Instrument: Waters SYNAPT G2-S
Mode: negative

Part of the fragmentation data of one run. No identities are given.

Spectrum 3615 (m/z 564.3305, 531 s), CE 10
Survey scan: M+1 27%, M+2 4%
strong (>30%): 279.2297 280.2382 504.3069 564.3332
medium (5-30%): 208.8336 224.0760 279.2418 281.0078 421.0238 443.9431 499.1821 504.3251 505.3217 519.0040

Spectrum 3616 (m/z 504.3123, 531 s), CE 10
strong (>30%): 174.9541 234.9584 236.8818 251.9722 279.2353 280.2308 283.7916 292.9530 322.8349 396.9612 410.8257 461.7455

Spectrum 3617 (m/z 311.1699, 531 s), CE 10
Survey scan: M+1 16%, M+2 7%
strong (>30%): 99.9232 265.8317 311.1711
medium (5-30%): 59.0462 129.9359 200.8594 238.1322 250.8279

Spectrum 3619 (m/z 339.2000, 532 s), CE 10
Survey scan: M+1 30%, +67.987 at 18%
strong (>30%): 183.0126 247.8243 339.1988
medium (5-30%): 271.2225

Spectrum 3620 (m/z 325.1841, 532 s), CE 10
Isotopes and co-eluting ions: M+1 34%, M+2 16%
strong (>30%): 309.2076 325.1799
medium (5-30%): 146.9221 149.9038 240.9083 243.8367 294.7294

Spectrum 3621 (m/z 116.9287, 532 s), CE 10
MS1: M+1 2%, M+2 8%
strong (>30%): 99.9238 99.9267 116.9250 116.9303

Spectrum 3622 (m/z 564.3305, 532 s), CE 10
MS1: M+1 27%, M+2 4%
strong (>30%): 279.2322 504.2990 504.3082 504.3194 504.3461 505.3094 564.3271
medium (5-30%): 160.9424 280.2353 280.2408 281.2372 330.2517 504.3315 505.3271

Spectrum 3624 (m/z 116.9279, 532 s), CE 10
strong (>30%): 59.9000 82.9252 116.9290
medium (5-30%): 67.9884 74.9604 99.9210

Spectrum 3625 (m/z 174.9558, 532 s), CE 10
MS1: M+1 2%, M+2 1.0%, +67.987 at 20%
strong (>30%): 86.9730 95.0095 102.9721 174.9585

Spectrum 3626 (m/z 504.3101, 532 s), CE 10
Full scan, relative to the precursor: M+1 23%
strong (>30%): 279.2326 280.2344 280.2417 504.3069 504.3160
medium (5-30%): 73.9053 224.0700 279.2242 300.8380 323.8509 327.0703

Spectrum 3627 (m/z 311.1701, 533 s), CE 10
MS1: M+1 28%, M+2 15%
strong (>30%): 311.1666
medium (5-30%): 86.9750 100.9309 183.0097 201.8934 222.8381 231.8203 241.0083 293.8199

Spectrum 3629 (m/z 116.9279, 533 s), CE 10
strong (>30%): 99.9253 116.9293

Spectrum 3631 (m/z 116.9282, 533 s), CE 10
strong (>30%): 99.9258 116.9281
medium (5-30%): 75.9594 99.9295 101.9769

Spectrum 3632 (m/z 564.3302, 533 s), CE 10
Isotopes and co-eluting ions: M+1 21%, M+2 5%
strong (>30%): 279.2314 279.2478 347.1208 479.7964 504.3115 504.3244 564.3322
medium (5-30%): 250.8607 383.2291 505.3137 506.3166

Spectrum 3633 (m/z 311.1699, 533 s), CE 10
strong (>30%): 212.0496 247.8168 265.0797 297.2465 311.1691
medium (5-30%): 266.8793

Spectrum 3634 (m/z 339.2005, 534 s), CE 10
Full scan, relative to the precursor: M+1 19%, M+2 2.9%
strong (>30%): 128.9957 148.8965 184.0190 271.0560 306.7856 339.1958

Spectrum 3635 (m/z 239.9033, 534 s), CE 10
strong (>30%): 130.9621 151.9220 174.9570
medium (5-30%): 176.7317

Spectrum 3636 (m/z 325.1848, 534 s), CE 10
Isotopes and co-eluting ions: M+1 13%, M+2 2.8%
strong (>30%): 242.1091 325.1837
medium (5-30%): 197.0299 279.1181

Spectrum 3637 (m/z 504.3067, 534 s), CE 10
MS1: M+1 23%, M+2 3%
strong (>30%): 336.1250 368.8647 480.1609 504.3101
medium (5-30%): 187.8540 210.9165 212.0463 260.8548 280.2380 487.0187

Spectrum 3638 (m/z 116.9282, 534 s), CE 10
strong (>30%): 100.9287 116.9281

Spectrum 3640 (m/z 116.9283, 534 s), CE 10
strong (>30%): 57.4774 59.2563 64.3902 72.4349 84.3802 91.7563 111.8202 116.9279
medium (5-30%): 58.7601 60.8803 65.4519 78.8249 86.7039 97.9120

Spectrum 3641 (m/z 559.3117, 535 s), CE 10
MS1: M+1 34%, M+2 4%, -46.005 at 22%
strong (>30%): 277.2177 494.7793
medium (5-30%): 200.8531 206.8927 274.9062 278.2144 379.7710 407.8498 428.1850 513.3115 513.3199 514.3154 515.0506 559.3106

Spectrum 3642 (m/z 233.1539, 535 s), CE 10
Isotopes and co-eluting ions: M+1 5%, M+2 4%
strong (>30%): 233.1550
medium (5-30%): 101.9401 104.9408

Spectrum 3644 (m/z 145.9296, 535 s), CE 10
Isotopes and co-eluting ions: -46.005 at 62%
strong (>30%): 100.5185 113.6099

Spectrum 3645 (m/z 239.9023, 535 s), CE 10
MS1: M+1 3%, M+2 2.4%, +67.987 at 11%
strong (>30%): 146.9609 149.9058 151.9233 174.9559
medium (5-30%): 175.9782

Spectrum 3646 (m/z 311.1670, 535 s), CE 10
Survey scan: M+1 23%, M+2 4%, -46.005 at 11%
strong (>30%): 151.8990 174.9657 183.0135 183.0193 239.0769
medium (5-30%): 100.9328 197.0249 218.9103 247.8263 264.1617 265.8234 309.0631

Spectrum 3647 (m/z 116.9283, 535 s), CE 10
strong (>30%): 99.9261 116.9277
medium (5-30%): 100.1462

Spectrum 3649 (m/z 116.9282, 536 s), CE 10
strong (>30%): 53.0517 60.0559 92.0833 99.9319 100.9287 104.9877 116.9257 116.9294

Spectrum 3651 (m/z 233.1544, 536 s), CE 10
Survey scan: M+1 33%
strong (>30%): 53.9032 101.9437 145.9292 161.9107 205.1513 233.1522
medium (5-30%): 101.9393 102.9468 103.9502 190.9271

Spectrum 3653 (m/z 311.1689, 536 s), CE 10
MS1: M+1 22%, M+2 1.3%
strong (>30%): 183.0124 265.8283 311.1678
medium (5-30%): 123.8889 159.9732 189.8501 196.9033 209.0468 229.0682 247.8159

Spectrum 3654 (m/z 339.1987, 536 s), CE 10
strong (>30%): 227.0340 311.1510 313.0469 339.1982
medium (5-30%): 226.8469

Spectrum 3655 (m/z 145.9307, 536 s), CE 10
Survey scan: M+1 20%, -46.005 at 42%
strong (>30%): 118.9693

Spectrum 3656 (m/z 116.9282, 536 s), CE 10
strong (>30%): 116.9294
medium (5-30%): 83.9335

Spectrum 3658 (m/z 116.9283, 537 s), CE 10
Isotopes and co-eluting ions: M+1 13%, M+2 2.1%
strong (>30%): 94.0746 116.9277 116.9321
medium (5-30%): 54.9636 66.0497 80.8936 99.9254 105.0280

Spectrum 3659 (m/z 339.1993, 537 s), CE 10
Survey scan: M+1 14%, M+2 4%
strong (>30%): 138.9121 146.9398 197.0267 274.8809 312.1953 322.1577 339.2008
medium (5-30%): 207.8457

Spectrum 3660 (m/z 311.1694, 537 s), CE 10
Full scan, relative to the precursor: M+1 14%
strong (>30%): 183.0116 292.8013 311.1704
medium (5-30%): 98.9390 119.0479 175.9272 183.8527 250.1875 307.8780

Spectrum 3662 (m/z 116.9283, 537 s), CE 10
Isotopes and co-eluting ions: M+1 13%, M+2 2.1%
strong (>30%): 99.9256 116.9304

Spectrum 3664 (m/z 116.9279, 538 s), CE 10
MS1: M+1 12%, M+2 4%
strong (>30%): 116.9283
medium (5-30%): 50.9421 68.9011 73.9171 75.8786 78.9431 86.9568 92.0673

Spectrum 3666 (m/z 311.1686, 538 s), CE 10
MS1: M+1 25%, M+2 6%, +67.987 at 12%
strong (>30%): 174.9555 198.9669 206.9229 311.1670
medium (5-30%): 96.9583 157.8595 183.0079 200.8627

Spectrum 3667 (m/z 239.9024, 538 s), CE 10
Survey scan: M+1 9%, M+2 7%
strong (>30%): 149.9080 194.9308 207.8560 225.1446
medium (5-30%): 151.9256 223.8345

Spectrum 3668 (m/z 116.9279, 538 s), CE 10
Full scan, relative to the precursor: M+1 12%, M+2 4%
strong (>30%): 99.9280 100.9253 116.9280
medium (5-30%): 62.9217

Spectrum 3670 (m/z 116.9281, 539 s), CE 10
strong (>30%): 60.0734 86.1073 99.9241 116.9275
medium (5-30%): 91.0802 101.0228 113.8473 114.0630

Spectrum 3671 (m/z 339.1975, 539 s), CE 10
strong (>30%): 295.2812 339.2004
medium (5-30%): 183.0178 206.8967

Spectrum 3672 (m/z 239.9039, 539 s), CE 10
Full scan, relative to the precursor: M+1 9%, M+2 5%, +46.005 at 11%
strong (>30%): 130.9638 174.9517 174.9648 224.1649
medium (5-30%): 90.9415 195.9131

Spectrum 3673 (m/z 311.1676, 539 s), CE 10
strong (>30%): 147.8913 172.1118 183.0123 239.0746 240.0740 265.8229
medium (5-30%): 64.9437 267.9446

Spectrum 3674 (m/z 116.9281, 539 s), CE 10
strong (>30%): 99.9251 116.9296

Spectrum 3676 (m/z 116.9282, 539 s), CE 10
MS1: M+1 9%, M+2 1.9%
strong (>30%): 53.9681 67.9121 70.0392 76.8902 91.9679 116.9260 116.9319
medium (5-30%): 53.0310 75.0797 89.0141 101.9668

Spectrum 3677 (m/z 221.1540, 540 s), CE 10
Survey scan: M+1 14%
strong (>30%): 221.1552
medium (5-30%): 205.1229
weak (<5%): 176.8677

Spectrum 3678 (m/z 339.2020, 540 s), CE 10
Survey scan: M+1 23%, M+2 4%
strong (>30%): 183.0115 339.1992
medium (5-30%): 52.0094 169.0569 203.9344 267.2593 272.8062 274.9810 300.3609

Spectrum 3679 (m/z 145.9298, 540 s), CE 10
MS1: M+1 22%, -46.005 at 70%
strong (>30%): 78.9822 131.0372

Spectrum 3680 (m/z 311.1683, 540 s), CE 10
strong (>30%): 101.9427 174.9561 183.0085 200.8624 205.9921 311.1701
medium (5-30%): 231.8260

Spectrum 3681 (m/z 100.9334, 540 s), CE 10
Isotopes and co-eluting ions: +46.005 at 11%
strong (>30%): 71.8377

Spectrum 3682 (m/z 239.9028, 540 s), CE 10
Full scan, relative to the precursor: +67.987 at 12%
strong (>30%): 146.9605 150.8976 174.9552

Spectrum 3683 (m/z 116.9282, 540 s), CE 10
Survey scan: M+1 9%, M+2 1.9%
strong (>30%): 99.9244 100.9245 116.9251

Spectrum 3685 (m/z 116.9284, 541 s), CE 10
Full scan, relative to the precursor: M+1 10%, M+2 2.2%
strong (>30%): 73.7316 80.8137 92.4135 99.9256 116.9289
medium (5-30%): 50.2331 53.1153 57.8009 61.0669 71.8517 78.2010 84.2619 84.4712 85.2606

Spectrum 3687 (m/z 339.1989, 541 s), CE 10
strong (>30%): 206.8679 206.8970 339.1978
medium (5-30%): 162.8829 205.8219

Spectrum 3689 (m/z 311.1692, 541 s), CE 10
strong (>30%): 159.9737 159.9781 183.0102 200.8787
medium (5-30%): 101.9310 194.0159 264.1631 265.8198 283.1328 295.1930 311.1687

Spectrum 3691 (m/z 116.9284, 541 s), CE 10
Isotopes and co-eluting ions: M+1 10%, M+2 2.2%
strong (>30%): 116.9264
medium (5-30%): 64.4657 99.9249

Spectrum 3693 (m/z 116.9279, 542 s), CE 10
strong (>30%): 99.9240 116.9291
medium (5-30%): 55.0141 68.0956 92.0416

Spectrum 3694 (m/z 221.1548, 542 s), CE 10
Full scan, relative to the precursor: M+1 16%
strong (>30%): 189.0931 221.1569
medium (5-30%): 205.1223

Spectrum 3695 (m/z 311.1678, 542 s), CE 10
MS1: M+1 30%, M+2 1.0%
strong (>30%): 199.1528 264.7091 311.1657
medium (5-30%): 100.9458 146.9626 170.9066 174.9548 249.2185 269.2146 294.8345

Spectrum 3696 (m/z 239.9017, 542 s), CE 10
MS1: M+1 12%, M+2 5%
strong (>30%): 131.8990 150.2198 174.9540
medium (5-30%): 149.9079

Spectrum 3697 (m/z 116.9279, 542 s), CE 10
strong (>30%): 116.9268
medium (5-30%): 99.9246 99.9320

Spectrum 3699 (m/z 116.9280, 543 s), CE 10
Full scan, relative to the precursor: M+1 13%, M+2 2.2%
strong (>30%): 99.9258 99.9308 116.9280
medium (5-30%): 61.9742 100.9266

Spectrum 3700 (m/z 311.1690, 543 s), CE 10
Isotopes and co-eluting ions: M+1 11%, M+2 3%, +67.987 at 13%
strong (>30%): 183.0137 311.1719
medium (5-30%): 183.0080 184.0207 185.0166 256.1965 277.0566 279.7889

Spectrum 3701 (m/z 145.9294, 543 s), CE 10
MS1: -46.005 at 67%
strong (>30%): 53.0265 101.3517

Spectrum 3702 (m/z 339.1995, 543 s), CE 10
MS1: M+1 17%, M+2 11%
strong (>30%): 339.1999
weak (<5%): 187.2029

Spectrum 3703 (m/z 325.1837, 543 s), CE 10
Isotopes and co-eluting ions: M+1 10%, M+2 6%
strong (>30%): 170.0029 183.0170 195.9173 325.1808
medium (5-30%): 252.2229 270.8765

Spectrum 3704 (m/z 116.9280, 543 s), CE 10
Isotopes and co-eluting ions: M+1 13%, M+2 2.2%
strong (>30%): 99.9264 116.9275
medium (5-30%): 68.3549

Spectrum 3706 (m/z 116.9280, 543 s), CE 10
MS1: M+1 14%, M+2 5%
strong (>30%): 50.9809 57.9602 62.9581 73.0242 96.9446 97.9143 99.9250 99.9297 105.9674 116.9281
medium (5-30%): 68.0160 80.0319 101.9393 107.1360

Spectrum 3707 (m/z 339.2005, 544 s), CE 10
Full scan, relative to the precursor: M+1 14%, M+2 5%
strong (>30%): 143.9003 183.0107 224.2099 229.0153 253.0915 281.1775 339.1963
medium (5-30%): 101.0245 162.8556 225.0594 249.0288 306.7891

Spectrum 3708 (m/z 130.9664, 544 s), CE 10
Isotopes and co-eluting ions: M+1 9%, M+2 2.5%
strong (>30%): 91.4735

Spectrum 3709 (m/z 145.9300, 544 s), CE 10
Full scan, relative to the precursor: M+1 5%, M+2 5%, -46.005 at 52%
strong (>30%): 59.9976

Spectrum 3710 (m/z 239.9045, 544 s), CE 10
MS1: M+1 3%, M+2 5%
strong (>30%): 151.9093 169.9884 174.9552 212.0540
medium (5-30%): 85.9437 96.9608 150.9153

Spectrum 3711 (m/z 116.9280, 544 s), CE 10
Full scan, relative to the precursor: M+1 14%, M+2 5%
strong (>30%): 99.9214 99.9254 101.9217 116.9297

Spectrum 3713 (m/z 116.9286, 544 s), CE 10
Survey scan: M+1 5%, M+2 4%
strong (>30%): 99.9254 107.9092 116.9280
medium (5-30%): 82.1017 82.8805 88.0279

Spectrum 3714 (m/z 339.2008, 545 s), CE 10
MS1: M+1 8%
strong (>30%): 79.9556 183.0132 200.8515 235.0702 243.8748 256.9978 326.3039 339.1983

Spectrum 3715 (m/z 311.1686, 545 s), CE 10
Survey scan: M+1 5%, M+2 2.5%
strong (>30%): 311.1671
medium (5-30%): 130.9690 154.9071 174.9559 183.0105 231.8235 247.8113 267.2363 269.2147 294.8204

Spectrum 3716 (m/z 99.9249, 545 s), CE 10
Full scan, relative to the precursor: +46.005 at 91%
strong (>30%): 66.7587

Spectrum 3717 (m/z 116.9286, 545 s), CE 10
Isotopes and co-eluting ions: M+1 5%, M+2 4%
strong (>30%): 100.9261 116.9281

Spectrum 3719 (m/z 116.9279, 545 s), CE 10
strong (>30%): 116.9297
medium (5-30%): 79.8700 100.9247 110.1215 110.1374 113.9960 114.0078
weak (<5%): 72.8958

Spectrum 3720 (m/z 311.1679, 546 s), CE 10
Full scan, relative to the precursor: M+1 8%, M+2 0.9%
strong (>30%): 144.9242 164.9303 183.0096 184.0231 237.8916 247.8191 265.8413 273.7524 280.0953 311.1668
medium (5-30%): 247.2070

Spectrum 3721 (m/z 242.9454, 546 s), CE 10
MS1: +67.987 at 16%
strong (>30%): 134.9065 174.9541 182.3284

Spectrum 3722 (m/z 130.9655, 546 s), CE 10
strong (>30%): 76.0839

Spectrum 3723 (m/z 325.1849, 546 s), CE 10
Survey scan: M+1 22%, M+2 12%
strong (>30%): 102.9337 183.0138 325.1809
medium (5-30%): 143.8609 192.9210

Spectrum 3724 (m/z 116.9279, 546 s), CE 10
strong (>30%): 99.9240 116.9258
medium (5-30%): 92.0120 116.9295

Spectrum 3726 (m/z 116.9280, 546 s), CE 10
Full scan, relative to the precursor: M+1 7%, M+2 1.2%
strong (>30%): 62.0037 95.8979 113.9751 116.9271
medium (5-30%): 54.9281 57.9477 83.1120

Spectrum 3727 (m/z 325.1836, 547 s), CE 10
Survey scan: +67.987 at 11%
strong (>30%): 191.9468 198.0376 257.8552 266.0042 325.1873
medium (5-30%): 170.0007

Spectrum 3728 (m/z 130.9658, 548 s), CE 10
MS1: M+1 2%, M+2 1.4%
strong (>30%): 93.0462

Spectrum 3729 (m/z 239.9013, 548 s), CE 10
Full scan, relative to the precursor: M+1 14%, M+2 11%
strong (>30%): 66.0101 87.4117 132.0552 224.8578 237.4953

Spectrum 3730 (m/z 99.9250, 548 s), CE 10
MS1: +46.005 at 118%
strong (>30%): 99.9262
